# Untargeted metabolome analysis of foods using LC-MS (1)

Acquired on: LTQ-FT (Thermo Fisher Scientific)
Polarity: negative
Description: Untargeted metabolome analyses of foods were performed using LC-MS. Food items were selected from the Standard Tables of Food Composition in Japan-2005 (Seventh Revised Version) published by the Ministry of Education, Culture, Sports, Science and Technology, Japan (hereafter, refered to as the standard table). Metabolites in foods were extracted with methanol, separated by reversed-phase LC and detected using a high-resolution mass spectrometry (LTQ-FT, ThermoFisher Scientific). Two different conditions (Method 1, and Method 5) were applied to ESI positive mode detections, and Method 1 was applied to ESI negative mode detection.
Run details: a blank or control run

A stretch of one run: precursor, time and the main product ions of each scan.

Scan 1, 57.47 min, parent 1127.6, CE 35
1118.5 [1.000]

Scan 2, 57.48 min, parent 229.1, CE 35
74.9 [0.091]
76.7 [0.034]
93.0 [0.105]
115.1 [0.043]
167.1 [0.041]
169.1 [0.274]
183.2 [0.180]
185.0 [0.680]
191.0 [0.045]
193.0 [0.074]
195.0 [0.045]
201.0 [0.056]
211.0 [0.757]
213.1 [1.000]

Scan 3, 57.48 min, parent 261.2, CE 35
217.0 [0.043]
243.1 [1.000]

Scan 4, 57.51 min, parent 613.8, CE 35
330.1 [0.161]
331.4 [0.351]
375.9 [0.104]
399.3 [0.136]
455.1 [0.155]
478.1 [0.199]
501.2 [0.148]
517.2 [0.493]
525.6 [0.436]
534.9 [0.131]
541.6 [0.093]
549.4 [0.373]
550.4 [0.211]
554.1 [0.094]
555.6 [0.073]
567.1 [0.709]
567.9 [0.718]
578.2 [0.146]
595.1 [0.390]
596.1 [0.536]
604.9 [1.000]
613.7 [0.181]

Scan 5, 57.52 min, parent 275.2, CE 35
230.9 [0.064]
257.2 [1.000]
259.3 [0.030]

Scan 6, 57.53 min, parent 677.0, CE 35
377.2 [0.131]
445.2 [0.355]
449.2 [0.140]
577.5 [0.241]
584.6 [0.192]
608.7 [0.302]
613.0 [0.193]
628.1 [0.122]
630.8 [0.434]
633.0 [0.201]
644.7 [0.980]
654.7 [0.399]
658.4 [1.000]
659.3 [0.643]
660.4 [0.157]
662.1 [0.098]
662.9 [0.217]
672.1 [0.224]

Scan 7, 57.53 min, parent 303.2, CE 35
241.3 [0.033]
257.1 [0.037]
259.1 [0.033]
267.2 [0.092]
269.2 [0.038]
285.2 [1.000]

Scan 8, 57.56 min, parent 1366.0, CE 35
718.5 [0.489]
1203.0 [0.805]
1206.1 [1.000]
1319.4 [0.592]
1321.4 [0.251]
1342.7 [0.197]
1344.3 [0.631]
1348.6 [0.418]

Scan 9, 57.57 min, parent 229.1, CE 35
75.0 [0.163]
86.9 [0.051]
93.0 [0.176]
113.0 [0.062]
123.2 [0.031]
141.0 [0.035]
155.1 [0.064]
169.3 [0.312]
175.1 [0.031]
183.0 [0.268]
185.2 [1.000]
193.0 [0.054]
201.2 [0.093]
211.2 [0.934]
213.2 [0.909]

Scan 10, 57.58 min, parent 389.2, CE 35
197.0 [0.048]
227.5 [0.082]
253.0 [0.095]
287.2 [0.096]
293.1 [0.328]
301.3 [0.102]
307.1 [0.106]
325.5 [0.090]
335.3 [0.057]
343.2 [0.320]
344.1 [0.059]
345.1 [0.185]
346.0 [0.133]
353.2 [0.448]
354.1 [0.050]
355.5 [0.094]
357.0 [0.081]
362.0 [0.050]
370.0 [0.051]
371.2 [1.000]
372.1 [0.072]
373.5 [0.107]

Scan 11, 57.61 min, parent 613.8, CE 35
297.2 [0.184]
325.0 [0.134]
326.2 [0.150]
397.5 [0.178]
417.3 [0.254]
440.6 [0.147]
507.5 [0.122]
516.3 [0.141]
524.6 [0.314]
533.2 [0.397]
551.0 [0.318]
556.8 [0.217]
557.8 [0.159]
560.0 [0.153]
567.1 [1.000]
567.9 [0.218]
570.2 [0.572]
577.3 [0.270]
591.0 [0.154]
592.2 [0.609]
595.1 [0.615]
596.2 [0.584]

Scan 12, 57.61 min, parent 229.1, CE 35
74.9 [0.032]
92.7 [0.120]
126.8 [0.031]
129.0 [0.058]
165.1 [0.051]
169.1 [0.712]
183.2 [0.326]
185.1 [0.641]
187.2 [0.076]
193.0 [0.084]
209.0 [0.043]
211.1 [0.653]
213.1 [1.000]
229.0 [0.035]

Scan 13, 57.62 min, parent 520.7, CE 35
231.9 [0.289]
264.2 [0.106]
305.0 [0.171]
339.3 [0.196]
410.7 [0.250]
423.3 [0.088]
424.1 [0.223]
425.0 [0.394]
436.6 [0.095]
451.9 [0.147]
452.7 [0.099]
453.5 [0.115]
457.5 [0.095]
474.2 [1.000]
475.1 [0.269]
476.9 [0.145]
482.5 [0.429]
484.1 [0.151]
485.2 [0.141]
501.1 [0.147]
502.4 [0.543]
503.2 [0.743]

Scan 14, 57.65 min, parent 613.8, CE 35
376.2 [0.117]
381.4 [0.237]
385.2 [0.217]
387.2 [0.232]
467.4 [0.131]
496.3 [0.131]
499.2 [0.110]
524.2 [0.112]
529.4 [0.246]
545.0 [0.813]
546.0 [0.074]
550.9 [0.082]
555.3 [0.081]
567.8 [0.881]
570.4 [0.349]
578.1 [0.104]
581.1 [0.104]
584.2 [0.082]
586.0 [0.126]
595.4 [1.000]
596.4 [0.516]
604.4 [0.215]

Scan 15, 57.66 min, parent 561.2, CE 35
215.1 [0.251]
252.2 [0.104]
364.8 [0.077]
411.4 [0.087]
424.1 [0.080]
447.1 [0.181]
465.0 [0.133]
469.3 [0.103]
475.7 [0.079]
488.8 [0.103]
493.4 [0.191]
498.4 [0.084]
501.7 [0.280]
512.1 [0.229]
514.8 [1.000]
515.9 [0.166]
517.0 [0.174]
525.1 [0.478]
535.6 [0.136]
542.8 [0.578]
543.8 [0.698]
544.4 [0.145]

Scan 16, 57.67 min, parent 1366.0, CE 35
1335.2 [1.000]

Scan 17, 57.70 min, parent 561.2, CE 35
197.0 [0.034]
300.9 [0.134]
303.0 [0.149]
304.3 [0.036]
344.4 [0.048]
440.1 [0.060]
446.4 [0.032]
481.5 [0.041]
487.7 [0.080]
498.3 [0.338]
515.2 [0.222]
516.3 [0.065]
517.3 [0.060]
525.0 [0.243]
529.6 [0.175]
539.1 [0.049]
543.3 [1.000]
544.0 [0.162]

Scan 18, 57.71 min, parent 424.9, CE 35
179.0 [0.156]
236.8 [0.125]
273.1 [0.113]
281.9 [0.336]
312.8 [0.072]
329.2 [0.090]
339.2 [0.090]
343.0 [0.109]
352.9 [0.120]
356.3 [0.323]
360.2 [0.212]
365.0 [0.075]
377.9 [0.171]
378.9 [0.166]
379.6 [0.078]
381.3 [0.224]
386.3 [0.074]
388.1 [0.271]
389.3 [0.354]
407.0 [1.000]

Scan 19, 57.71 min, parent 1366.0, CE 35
515.6 [0.258]
1205.9 [1.000]
1338.8 [0.467]

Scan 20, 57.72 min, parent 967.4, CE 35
685.0 [0.062]
687.6 [0.401]
797.5 [0.079]
804.7 [0.220]
807.3 [0.459]
856.6 [0.123]
899.4 [0.322]
930.5 [1.000]
936.6 [0.206]
940.4 [0.245]
949.5 [0.253]

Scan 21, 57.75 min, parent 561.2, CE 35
244.0 [0.081]
273.3 [0.147]
275.3 [0.118]
343.4 [0.180]
373.3 [0.424]
415.0 [0.214]
427.0 [0.192]
459.4 [0.086]
460.5 [0.166]
480.3 [0.081]
492.8 [0.156]
494.0 [0.176]
498.7 [0.085]
510.5 [0.068]
514.9 [1.000]
515.8 [0.267]
516.6 [0.266]
517.2 [0.239]
525.2 [0.799]
542.9 [0.749]
543.7 [0.743]
551.5 [0.532]

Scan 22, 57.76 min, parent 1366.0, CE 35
1002.2 [1.000]

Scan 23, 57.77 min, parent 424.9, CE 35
222.1 [0.230]
225.0 [0.353]
237.4 [0.233]
256.9 [0.145]
275.4 [0.648]
277.2 [0.297]
310.9 [0.193]
338.4 [0.199]
347.5 [0.227]
357.3 [0.520]
361.0 [0.498]
363.2 [0.521]
367.7 [0.289]
378.7 [0.614]
379.4 [0.265]
380.4 [0.530]
388.2 [0.370]
389.1 [0.372]
393.3 [0.451]
395.2 [0.167]
404.8 [0.255]
407.4 [1.000]

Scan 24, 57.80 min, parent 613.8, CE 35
330.2 [0.462]
337.0 [0.404]
367.0 [0.125]
386.3 [0.383]
423.1 [0.262]
472.3 [0.185]
494.3 [0.156]
525.8 [0.218]
545.8 [0.403]
548.2 [0.210]
548.9 [0.269]
567.1 [0.639]
567.8 [0.422]
569.0 [0.483]
575.8 [0.292]
578.2 [0.532]
591.1 [0.741]
593.4 [0.162]
594.9 [0.148]
596.1 [1.000]
597.0 [0.234]
604.4 [0.685]

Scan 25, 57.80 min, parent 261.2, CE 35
217.0 [0.040]
243.1 [1.000]
245.1 [0.039]

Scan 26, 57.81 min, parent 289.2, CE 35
245.2 [0.031]
271.3 [1.000]
273.2 [0.060]

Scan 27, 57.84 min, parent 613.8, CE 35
365.2 [0.138]
384.7 [0.203]
390.8 [0.109]
441.3 [0.334]
468.2 [0.216]
488.4 [0.112]
518.7 [0.270]
525.6 [0.276]
526.5 [0.134]
528.4 [0.156]
558.0 [0.104]
566.9 [0.665]
568.1 [0.414]
569.0 [0.189]
570.0 [1.000]
570.7 [0.092]
577.9 [0.093]
586.0 [0.316]
586.6 [0.187]
594.8 [0.168]
596.2 [0.763]
597.1 [0.181]

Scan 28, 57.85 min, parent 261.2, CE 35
243.1 [1.000]

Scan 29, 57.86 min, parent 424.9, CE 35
149.0 [0.267]
203.3 [0.088]
278.9 [0.096]
300.0 [0.351]
327.4 [0.155]
328.3 [0.359]
337.1 [0.231]
364.1 [0.149]
365.0 [0.181]
369.6 [0.104]
378.0 [0.231]
379.2 [0.736]
380.3 [0.138]
381.3 [0.293]
386.4 [0.207]
388.3 [0.721]
389.1 [1.000]
406.3 [0.379]
407.0 [0.401]
407.6 [0.450]
410.0 [0.404]
425.1 [0.213]

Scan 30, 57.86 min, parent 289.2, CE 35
253.1 [0.043]
271.2 [1.000]
273.2 [0.037]
